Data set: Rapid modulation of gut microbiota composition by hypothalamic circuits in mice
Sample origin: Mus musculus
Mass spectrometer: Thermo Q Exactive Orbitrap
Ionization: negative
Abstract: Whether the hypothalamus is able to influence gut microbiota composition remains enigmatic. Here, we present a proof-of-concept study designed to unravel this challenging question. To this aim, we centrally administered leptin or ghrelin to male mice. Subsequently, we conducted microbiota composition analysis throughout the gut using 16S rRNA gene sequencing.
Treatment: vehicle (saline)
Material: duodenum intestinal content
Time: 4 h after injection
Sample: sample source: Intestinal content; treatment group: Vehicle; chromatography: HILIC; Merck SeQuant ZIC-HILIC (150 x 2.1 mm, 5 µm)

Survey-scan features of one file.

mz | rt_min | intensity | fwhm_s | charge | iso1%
84.9436 | 3.40 | 6.0e4 | 42 | - | -
138.9718 | 3.40 | 5.7e4 | 42 | - | -
339.2004 | 3.40 | 4.8e4 | 46 | - | -
226.9969 | 3.46 | 8.4e5 | 16 | - | -
132.8691 | 3.46 | 7.4e5 | 19 | - | -
723.4985 | 3.46 | 5.3e5 | 26 | 1 | 49
467.1924 | 3.46 | 4.8e5 | 16 | - | -
169.0517 | 3.46 | 4.1e5 | 36 | - | -
238.0215 | 3.46 | 3.2e5 | 16 | - | -
241.0126 | 3.46 | 2.7e5 | 26 | - | -
163.0260 | 3.46 | 2.0e5 | 69 | - | -
188.0483 | 3.46 | 1.9e5 | 13 | - | -
259.0224 | 3.46 | 1.0e5 | 13 | - | -
243.0093 | 3.46 | 8.1e4 | 13 | - | -
112.9909 | 3.46 | 7.4e4 | 23 | - | -
137.0369 | 3.46 | 6.7e4 | 33 | - | -
336.1125 | 3.46 | 6.2e4 | 23 | - | -
125.0005 | 3.46 | 5.2e4 | 26 | - | -
208.9864 | 3.46 | 5.1e4 | 13 | - | -
138.0572 | 3.46 | 4.8e4 | 26 | - | -
139.0161 | 3.46 | 4.7e4 | 30 | - | -
380.1752 | 3.46 | 4.5e4 | 23 | - | -
239.0776 | 3.51 | 7.9e5 | 16 | - | -
697.4834 | 3.51 | 5.6e5 | 23 | 1 | 39
144.0678 | 3.51 | 4.9e5 | 13 | - | -
251.0522 | 3.51 | 3.8e5 | 20 | - | -
71.0139 | 3.51 | 3.5e5 | 13 | - | -
182.9981 | 3.51 | 3.0e5 | 16 | - | -
170.0469 | 3.51 | 2.3e5 | 13 | - | -
229.0063 | 3.51 | 2.0e5 | 97 | - | -
310.0966 | 3.51 | 1.5e5 | 10 | - | -
166.0156 | 3.51 | 1.3e5 | 39 | - | -
445.2094 | 3.51 | 1.2e5 | 20 | - | -
183.0342 | 3.51 | 9.8e4 | 13 | - | -
160.9925 | 3.51 | 8.7e4 | 13 | - | -
189.0539 | 3.51 | 6.4e4 | 16 | - | -
648.3445 | 3.51 | 6.3e4 | 36 | - | -
156.0063 | 3.51 | 5.3e4 | 33 | - | -
161.0105 | 3.51 | 5.2e4 | 26 | - | -
137.0256 | 3.51 | 4.7e4 | 39 | - | -
125.0369 | 3.51 | 4.5e4 | 55 | - | -
163.0162 | 3.51 | 4.4e4 | 59 | - | -
269.0877 | 3.51 | 3.9e4 | 23 | - | -
163.9094 | 3.51 | 3.9e4 | 46 | - | -
178.0270 | 3.51 | 3.2e4 | 43 | - | -
178.0522 | 3.51 | 3.1e4 | 33 | - | -
89.0476 | 3.51 | 3.0e4 | 36 | - | -
131.0362 | 3.57 | 6.3e5 | 33 | 1 | 6
183.0067 | 3.57 | 2.9e5 | 16 | - | -
128.9843 | 3.57 | 2.8e5 | 42 | - | -
193.0363 | 3.57 | 2.4e5 | 17 | - | -
113.0258 | 3.57 | 2.3e5 | 36 | - | -
116.0367 | 3.57 | 2.3e5 | 16 | - | -
247.0631 | 3.57 | 1.6e5 | 23 | - | -
233.0129 | 3.57 | 1.5e5 | 17 | - | -
263.0383 | 3.57 | 1.4e5 | 13 | - | -
276.9888 | 3.57 | 1.2e5 | 13 | - | -
101.0255 | 3.57 | 1.1e5 | 46 | - | -
278.9859 | 3.57 | 9.1e4 | 13 | - | -
138.0321 | 3.57 | 8.8e4 | 39 | - | -
140.0113 | 3.57 | 5.7e4 | 39 | - | -
685.4844 | 3.57 | 5.2e4 | 20 | - | -
162.8952 | 3.57 | 4.8e4 | 30 | - | -
172.0988 | 3.57 | 4.5e4 | 62 | - | -
746.5070 | 3.57 | 4.5e4 | 23 | - | -
126.9304 | 3.57 | 4.0e4 | 59 | - | -
699.4994 | 3.62 | 9.1e5 | 36 | 1 | 42
209.0422 | 3.62 | 8.3e5 | 17 | 1 | 10
210.0264 | 3.62 | 1.9e5 | 10 | - | -
850.3689 | 3.62 | 1.5e5 | 16 | - | -
717.4740 | 3.62 | 1.3e5 | 33 | - | -
492.2267 | 3.62 | 8.2e4 | 23 | - | -
203.9979 | 3.62 | 8.2e4 | 20 | - | -
182.9227 | 3.62 | 6.6e4 | 140 | - | -
109.0420 | 3.62 | 4.6e4 | 59 | - | -
251.0412 | 3.62 | 3.7e4 | 20 | - | -
327.2333 | 3.62 | 3.2e4 | 23 | - | -
330.0242 | 3.67 | 9.4e5 | 16 | - | -
351.0693 | 3.67 | 8.3e5 | 16 | 1 | 16
192.0345 | 3.67 | 6.3e5 | 16 | - | -
293.0636 | 3.67 | 1.4e5 | 10 | - | -
286.0416 | 3.67 | 1.3e5 | 20 | - | -
414.0652 | 3.67 | 1.2e5 | 13 | - | -
329.1469 | 3.67 | 1.1e5 | 13 | - | -
138.8615 | 3.67 | 9.0e4 | 29 | - | -
312.0134 | 3.67 | 6.9e4 | 13 | - | -
152.0321 | 3.67 | 6.5e4 | 13 | - | -
187.0430 | 3.67 | 4.3e4 | 20 | - | -
758.4645 | 3.67 | 4.1e4 | 23 | - | -
187.0265 | 3.67 | 3.9e4 | 39 | - | -
154.0272 | 3.67 | 3.5e4 | 26 | - | -
170.0549 | 3.67 | 3.4e4 | 30 | - | -
134.8663 | 3.73 | 9.3e5 | 36 | - | -
254.0154 | 3.73 | 6.2e5 | 20 | - | -
265.0675 | 3.73 | 6.1e5 | 13 | - | -
131.0474 | 3.73 | 5.5e5 | 13 | - | -
91.0016 | 3.73 | 5.5e5 | 23 | - | -
136.8644 | 3.73 | 4.7e5 | 36 | - | -
232.0653 | 3.73 | 3.4e5 | 16 | - | -
304.0973 | 3.73 | 2.5e5 | 16 | - | -
248.0777 | 3.73 | 2.1e5 | 13 | - | -
268.0308 | 3.73 | 1.7e5 | 16 | - | -
238.0490 | 3.73 | 1.6e5 | 13 | - | -
280.0786 | 3.73 | 1.6e5 | 13 | - | -
367.0932 | 3.73 | 1.6e5 | 13 | - | -
217.0835 | 3.73 | 1.4e5 | 13 | - | -
63.9926 | 3.73 | 1.4e5 | 16 | - | -
302.1357 | 3.73 | 1.3e5 | 13 | - | -
734.4623 | 3.73 | 1.2e5 | 16 | 1 | 54
236.0052 | 3.73 | 9.6e4 | 26 | - | -
107.9951 | 3.73 | 8.5e4 | 33 | - | -
229.0101 | 3.73 | 8.2e4 | 43 | - | -
762.4949 | 3.73 | 8.1e4 | 26 | - | -
114.0209 | 3.73 | 6.6e4 | 42 | - | -
62.9853 | 3.73 | 6.5e4 | 20 | - | -
234.0621 | 3.73 | 4.0e4 | 20 | - | -
164.0479 | 3.73 | 2.9e4 | 30 | - | -
129.0207 | 3.79 | 3.9e5 | 33 | - | -
71.0139 | 3.79 | 2.2e5 | 20 | - | -
803.3942 | 3.79 | 6.3e4 | 13 | - | -
507.2060 | 3.79 | 4.7e4 | 23 | - | -
85.0048 | 3.79 | 4.7e4 | 104 | - | -
453.2872 | 3.79 | 4.4e4 | 39 | - | -
379.1628 | 3.79 | 4.4e4 | 20 | - | -
718.4769 | 3.79 | 4.3e4 | 26 | - | -
173.0478 | 3.79 | 3.3e4 | 33 | - | -
333.0287 | 3.84 | 1.2e5 | 29 | - | -
393.0650 | 3.84 | 1.1e5 | 23 | - | -
181.9960 | 3.84 | 6.5e4 | 16 | - | -
176.0033 | 3.84 | 4.2e4 | 13 | - | -
110.0009 | 3.89 | 6.4e4 | 136 | - | -
237.0443 | 3.89 | 4.4e4 | 16 | - | -
182.9751 | 3.95 | 5.5e4 | 62 | - | -
164.0726 | 3.95 | 3.4e4 | 49 | - | -
498.2518 | 4.00 | 4.0e5 | 29 | - | -
105.0205 | 4.00 | 3.5e5 | 13 | - | -
258.9916 | 4.00 | 3.4e5 | 26 | - | -
89.0229 | 4.00 | 1.3e5 | 55 | - | -
543.2788 | 4.00 | 1.1e5 | 16 | - | -
306.1016 | 4.00 | 8.8e4 | 16 | - | -
647.3445 | 4.00 | 5.1e4 | 13 | - | -
497.9856 | 4.00 | 5.1e4 | 29 | - | -
479.1486 | 4.00 | 4.6e4 | 19 | - | -
79.9566 | 4.00 | 3.7e4 | 32 | - | -
91.0172 | 4.00 | 3.3e4 | 23 | - | -
156.0676 | 4.00 | 3.2e4 | 32 | - | -
70.9484 | 4.00 | 2.7e4 | 33 | - | -
124.5756 | 4.06 | 2.8e5 | 39 | - | -
135.0327 | 4.06 | 2.6e5 | 52 | - | -
498.3495 | 4.06 | 1.3e5 | 26 | - | -
194.9977 | 4.06 | 9.0e4 | 23 | - | -
507.2217 | 4.06 | 8.9e4 | 16 | - | -
124.8263 | 4.06 | 7.3e4 | 32 | - | -
498.5864 | 4.06 | 6.5e4 | 42 | - | -
690.3197 | 4.06 | 6.3e4 | 59 | - | -
277.5075 | 4.06 | 5.0e4 | 39 | - | -
498.3052 | 4.11 | 7.4e5 | 55 | - | -
498.3279 | 4.11 | 5.7e5 | 39 | 1 | 28
498.3389 | 4.11 | 2.0e5 | 39 | - | -
313.0865 | 4.11 | 8.8e4 | 23 | - | -
329.0308 | 4.16 | 2.0e5 | 19 | - | -
497.9989 | 4.16 | 3.8e4 | 36 | - | -
484.2739 | 4.22 | 2.1e5 | 29 | 1 | 35
394.1545 | 4.22 | 1.9e5 | 19 | - | -
219.0323 | 4.22 | 1.3e5 | 19 | - | -
209.0673 | 4.22 | 1.0e5 | 36 | - | -
373.1732 | 4.22 | 9.8e4 | 16 | - | -
151.0081 | 4.22 | 4.5e4 | 13 | - | -
310.1776 | 4.22 | 3.9e4 | 19 | - | -
179.0359 | 4.22 | 3.2e4 | 19 | - | -
188.0108 | 4.22 | 3.2e4 | 46 | - | -
226.0033 | 4.27 | 2.8e5 | 10 | - | -
128.0705 | 4.27 | 1.6e5 | 13 | - | -
303.0180 | 4.27 | 1.4e5 | 16 | - | -
494.3124 | 4.27 | 8.6e4 | 29 | - | -
334.0969 | 4.27 | 7.5e4 | 32 | - | -
322.1331 | 4.27 | 5.9e4 | 13 | - | -
797.5359 | 4.27 | 4.6e4 | 32 | - | -
194.9897 | 4.27 | 3.6e4 | 36 | - | -
75.0090 | 4.33 | 7.3e5 | 16 | - | -
173.0576 | 4.33 | 1.1e5 | 26 | - | -
527.2677 | 4.33 | 8.9e4 | 16 | - | -
134.0485 | 4.38 | 7.7e5 | 16 | - | -
765.3895 | 4.38 | 2.1e5 | 10 | - | -
716.3824 | 4.38 | 1.0e5 | 19 | - | -
259.0932 | 4.38 | 9.1e4 | 13 | - | -
183.0053 | 4.38 | 8.5e4 | 26 | - | -
478.2122 | 4.38 | 7.8e4 | 16 | - | -
545.2783 | 4.38 | 7.3e4 | 32 | - | -
182.9248 | 4.38 | 5.3e4 | 49 | - | -
494.2580 | 4.44 | 8.7e5 | 16 | 1 | 32
302.0662 | 4.44 | 7.1e5 | 13 | - | -
217.0835 | 4.44 | 4.8e5 | 16 | - | -
182.9828 | 4.44 | 3.8e5 | 55 | - | -
372.1166 | 4.44 | 3.7e5 | 13 | - | -
556.3324 | 4.44 | 3.4e5 | 13 | 1 | 23
329.0852 | 4.44 | 2.9e5 | 13 | - | -
769.5059 | 4.44 | 2.5e5 | 23 | 1 | 44
304.0632 | 4.44 | 1.9e5 | 13 | - | -
266.0893 | 4.44 | 1.8e5 | 13 | - | -
510.2526 | 4.44 | 1.6e5 | 48 | - | -
511.2549 | 4.44 | 1.1e5 | 32 | - | -
253.0565 | 4.44 | 9.1e4 | 22 | - | -
318.1463 | 4.44 | 7.4e4 | 16 | - | -
208.0291 | 4.44 | 7.4e4 | 13 | - | -
183.0581 | 4.44 | 5.4e4 | 23 | - | -
68.9955 | 4.49 | 8.2e5 | 19 | - | -
218.0674 | 4.49 | 2.8e5 | 16 | - | -
771.5215 | 4.49 | 2.7e5 | 19 | - | -
528.2633 | 4.49 | 2.5e5 | 22 | 1 | 31
251.0596 | 4.49 | 2.2e5 | 22 | - | -
239.0425 | 4.49 | 1.4e5 | 13 | - | -
380.1757 | 4.49 | 1.2e5 | 13 | - | -
105.0166 | 4.49 | 1.0e5 | 29 | - | -
371.1939 | 4.49 | 9.4e4 | 16 | - | -
392.1387 | 4.49 | 8.9e4 | 19 | - | -
390.1597 | 4.49 | 8.0e4 | 45 | - | -
150.9926 | 4.49 | 7.3e4 | 100 | - | -
376.1440 | 4.49 | 7.0e4 | 19 | - | -
183.0553 | 4.49 | 6.7e4 | 149 | - | -
324.0969 | 4.49 | 5.9e4 | 32 | - | -
416.1931 | 4.49 | 5.8e4 | 29 | - | -
151.9999 | 4.49 | 5.1e4 | 58 | - | -
229.0870 | 4.49 | 4.7e4 | 94 | - | -
274.0234 | 4.49 | 4.6e4 | 68 | - | -
365.0488 | 4.49 | 4.4e4 | 16 | - | -
325.2387 | 4.49 | 4.1e4 | 39 | - | -
186.0782 | 4.49 | 3.6e4 | 13 | - | -
241.0582 | 4.54 | 8.7e5 | 16 | 1 | 8
282.0665 | 4.54 | 6.2e5 | 16 | - | -
775.5514 | 4.54 | 5.7e5 | 26 | 1 | 43
173.0062 | 4.54 | 3.4e5 | 22 | - | -
225.0629 | 4.54 | 3.2e5 | 26 | - | -
289.0152 | 4.54 | 2.8e5 | 48 | - | -
288.1200 | 4.54 | 2.2e5 | 26 | - | -
533.1654 | 4.54 | 2.1e5 | 22 | 1 | 37
270.1455 | 4.54 | 2.0e5 | 16 | - | -
759.5218 | 4.54 | 7.0e4 | 16 | - | -
122.0010 | 4.54 | 6.9e4 | 78 | - | -
508.2226 | 4.54 | 6.4e4 | 29 | - | -
140.0114 | 4.54 | 5.6e4 | 87 | - | -
378.1961 | 4.54 | 5.3e4 | 13 | - | -
91.9914 | 4.54 | 4.6e4 | 16 | - | -
91.0148 | 4.54 | 4.3e4 | 71 | - | -
135.0274 | 4.59 | 8.3e5 | 16 | - | -
267.0476 | 4.59 | 3.4e5 | 16 | - | -
134.9910 | 4.59 | 2.1e5 | 13 | - | -
135.0416 | 4.59 | 1.8e5 | 16 | - | -
883.5576 | 4.59 | 9.1e4 | 13 | - | -
156.0314 | 4.59 | 8.5e4 | 19 | - | -
68.0251 | 4.59 | 6.2e4 | 13 | - | -
83.0601 | 4.59 | 5.4e4 | 19 | - | -
306.1227 | 4.59 | 4.1e4 | 19 | - | -
350.1282 | 4.65 | 1.8e5 | 52 | 1 | 25
761.5382 | 4.65 | 1.7e5 | 19 | 1 | 44
180.9823 | 4.65 | 1.6e5 | 19 | - | -
90.9814 | 4.65 | 1.4e5 | 19 | - | -
563.1784 | 4.65 | 7.3e4 | 16 | - | -
378.1596 | 4.65 | 4.7e4 | 26 | - | -
68.9958 | 4.70 | 9.2e5 | 19 | - | -
71.0139 | 4.70 | 3.8e5 | 16 | - | -
113.0258 | 4.70 | 3.6e5 | 26 | - | -
276.9887 | 4.70 | 2.6e5 | 19 | - | -
263.0382 | 4.70 | 2.2e5 | 29 | - | -
278.9857 | 4.70 | 2.2e5 | 13 | - | -
101.0255 | 4.70 | 1.6e5 | 36 | - | -
240.0646 | 4.70 | 1.6e5 | 13 | - | -
308.0813 | 4.70 | 1.3e5 | 29 | - | -
347.1352 | 4.70 | 1.3e5 | 23 | - | -
182.0468 | 4.70 | 1.2e5 | 55 | - | -
165.0316 | 4.70 | 1.1e5 | 58 | - | -
430.1943 | 4.70 | 9.9e4 | 19 | - | -
187.0265 | 4.70 | 7.5e4 | 26 | - | -
332.0924 | 4.70 | 7.1e4 | 13 | - | -
112.9909 | 4.70 | 6.9e4 | 48 | - | -
267.0831 | 4.70 | 6.8e4 | 13 | - | -
499.2731 | 4.70 | 6.6e4 | 19 | - | -
241.0473 | 4.70 | 6.5e4 | 22 | - | -
300.0883 | 4.70 | 5.9e4 | 23 | - | -
121.0308 | 4.70 | 5.7e4 | 107 | - | -
152.9971 | 4.70 | 5.5e4 | 42 | - | -
385.2100 | 4.70 | 5.5e4 | 22 | - | -
125.0006 | 4.70 | 4.6e4 | 48 | - | -
234.0619 | 4.70 | 4.6e4 | 16 | - | -
293.0988 | 4.70 | 4.2e4 | 13 | - | -
351.1158 | 4.70 | 4.2e4 | 22 | - | -
387.1299 | 4.70 | 4.0e4 | 19 | - | -
90.9925 | 4.70 | 3.5e4 | 61 | - | -
137.0256 | 4.70 | 3.3e4 | 23 | - | -
334.0317 | 4.70 | 3.2e4 | 22 | - | -
91.0188 | 4.70 | 3.0e4 | 48 | - | -
119.0363 | 4.75 | 6.5e5 | 26 | - | -
239.0776 | 4.75 | 5.7e5 | 26 | 1 | 8
211.0467 | 4.75 | 4.2e5 | 26 | - | -
128.9843 | 4.75 | 2.6e5 | 29 | - | -
166.0520 | 4.75 | 2.2e5 | 23 | - | -
228.9826 | 4.75 | 1.8e5 | 136 | - | -
204.0884 | 4.75 | 1.2e5 | 13 | - | -
118.9054 | 4.75 | 1.1e5 | 29 | - | -
84.0097 | 4.75 | 1.0e5 | 29 | - | -
127.0163 | 4.75 | 8.3e4 | 52 | - | -
126.0210 | 4.75 | 8.2e4 | 42 | - | -
219.0323 | 4.75 | 8.1e4 | 13 | - | -
195.0341 | 4.75 | 7.3e4 | 19 | - | -
721.5046 | 4.75 | 7.1e4 | 19 | - | -
132.0316 | 4.75 | 5.9e4 | 16 | - | -
191.9949 | 4.75 | 5.1e4 | 55 | - | -
139.0161 | 4.75 | 4.5e4 | 26 | - | -
136.0529 | 4.75 | 4.1e4 | 19 | - | -
291.0833 | 4.81 | 6.4e5 | 13 | 1 | 14
281.0545 | 4.81 | 4.7e5 | 16 | - | -
83.0256 | 4.81 | 3.4e5 | 29 | - | -
250.0682 | 4.81 | 3.0e5 | 16 | - | -
245.0779 | 4.81 | 2.5e5 | 13 | - | -
130.9313 | 4.81 | 1.9e5 | 32 | - | -
308.0733 | 4.81 | 1.8e5 | 13 | - | -
507.2230 | 4.81 | 1.7e5 | 16 | - | -
163.0623 | 4.81 | 1.5e5 | 23 | - | -
134.8960 | 4.81 | 1.1e5 | 16 | - | -
208.9863 | 4.81 | 1.0e5 | 26 | - | -
100.9346 | 4.81 | 9.6e4 | 36 | - | -
430.2088 | 4.81 | 8.3e4 | 19 | - | -
138.0210 | 4.81 | 7.8e4 | 42 | - | -
161.0471 | 4.81 | 7.7e4 | 39 | - | -
160.8981 | 4.81 | 7.6e4 | 26 | - | -
138.0321 | 4.81 | 7.6e4 | 45 | - | -
145.0631 | 4.81 | 7.4e4 | 48 | - | -
110.9771 | 4.81 | 7.1e4 | 19 | - | -
251.0410 | 4.81 | 6.2e4 | 48 | - | -
234.9600 | 4.81 | 6.0e4 | 16 | - | -
73.9708 | 4.81 | 5.5e4 | 48 | - | -
85.0048 | 4.81 | 5.4e4 | 29 | - | -
330.1310 | 4.81 | 5.1e4 | 16 | - | -
249.0616 | 4.81 | 5.0e4 | 16 | - | -
109.0420 | 4.81 | 4.9e4 | 20 | - | -
305.0334 | 4.81 | 4.5e4 | 13 | - | -
162.0321 | 4.81 | 4.2e4 | 19 | - | -
154.0271 | 4.81 | 3.7e4 | 23 | - | -
68.9958 | 4.86 | 9.1e5 | 13 | - | -
134.8663 | 4.86 | 6.4e5 | 20 | - | -
259.0224 | 4.86 | 4.8e5 | 16 | - | -
570.3111 | 4.86 | 4.6e5 | 23 | 1 | 32
169.0517 | 4.86 | 4.4e5 | 32 | 1 | 10
66.0097 | 4.86 | 4.4e5 | 71 | - | -
204.0705 | 4.86 | 4.2e5 | 26 | - | -
168.0161 | 4.86 | 3.4e5 | 23 | - | -
136.8644 | 4.86 | 2.8e5 | 20 | - | -
99.0097 | 4.86 | 2.5e5 | 32 | - | -
218.0861 | 4.86 | 2.2e5 | 20 | - | -
359.1576 | 4.86 | 2.1e5 | 35 | - | -
157.0284 | 4.86 | 2.1e5 | 13 | - | -
96.0100 | 4.86 | 2.0e5 | 32 | - | -
188.0572 | 4.86 | 1.9e5 | 20 | - | -
286.0413 | 4.86 | 1.7e5 | 23 | - | -
237.0257 | 4.86 | 1.6e5 | 48 | - | -
417.1994 | 4.86 | 1.6e5 | 16 | - | -
236.0603 | 4.86 | 1.5e5 | 13 | - | -
674.3545 | 4.86 | 1.5e5 | 16 | - | -
261.0196 | 4.86 | 1.4e5 | 16 | - | -
185.0142 | 4.86 | 1.4e5 | 16 | - | -
167.0571 | 4.86 | 1.4e5 | 13 | - | -
139.0049 | 4.86 | 1.2e5 | 23 | - | -
105.0241 | 4.86 | 1.2e5 | 52 | - | -
140.9974 | 4.86 | 1.1e5 | 19 | - | -
116.9085 | 4.86 | 9.8e4 | 26 | - | -
265.1476 | 4.86 | 9.5e4 | 20 | - | -
126.9064 | 4.86 | 9.4e4 | 26 | - | -
453.1755 | 4.86 | 9.2e4 | 13 | - | -
329.0727 | 4.86 | 8.5e4 | 29 | - | -
155.8754 | 4.86 | 7.6e4 | 13 | - | -
82.9465 | 4.86 | 7.4e4 | 45 | - | -
311.1685 | 4.86 | 7.2e4 | 61 | - | -
410.1679 | 4.86 | 6.9e4 | 16 | - | -
422.1530 | 4.86 | 6.6e4 | 35 | - | -
238.0209 | 4.86 | 5.9e4 | 16 | - | -
136.0164 | 4.86 | 4.5e4 | 20 | - | -
162.8951 | 4.86 | 4.2e4 | 26 | - | -
133.0520 | 4.86 | 4.0e4 | 13 | - | -
132.9932 | 4.92 | 7.9e5 | 104 | - | -
175.0258 | 4.92 | 5.3e5 | 29 | - | -
142.9998 | 4.92 | 3.9e5 | 26 | - | -
231.9320 | 4.92 | 3.6e5 | 26 | - | -
440.1694 | 4.92 | 3.3e5 | 13 | - | -
122.9772 | 4.92 | 3.1e5 | 26 | - | -
241.0126 | 4.92 | 2.5e5 | 20 | - | -
392.1749 | 4.92 | 2.3e5 | 20 | - | -
245.9842 | 4.92 | 2.1e5 | 32 | - | -
211.0023 | 4.92 | 2.0e5 | 20 | - | -
411.1081 | 4.92 | 2.0e5 | 10 | - | -
530.2789 | 4.92 | 1.9e5 | 20 | 1 | 24
281.0908 | 4.92 | 1.9e5 | 13 | - | -
337.0389 | 4.92 | 1.6e5 | 32 | - | -
395.1339 | 4.92 | 1.5e5 | 16 | - | -
145.0154 | 4.92 | 1.4e5 | 16 | - | -
501.2311 | 4.92 | 1.4e5 | 16 | - | -
467.1891 | 4.92 | 1.4e5 | 16 | - | -
308.1099 | 4.92 | 1.4e5 | 13 | - | -
243.9924 | 4.92 | 1.4e5 | 23 | - | -
166.0156 | 4.92 | 1.2e5 | 39 | - | -
191.0206 | 4.92 | 1.1e5 | 49 | - | -
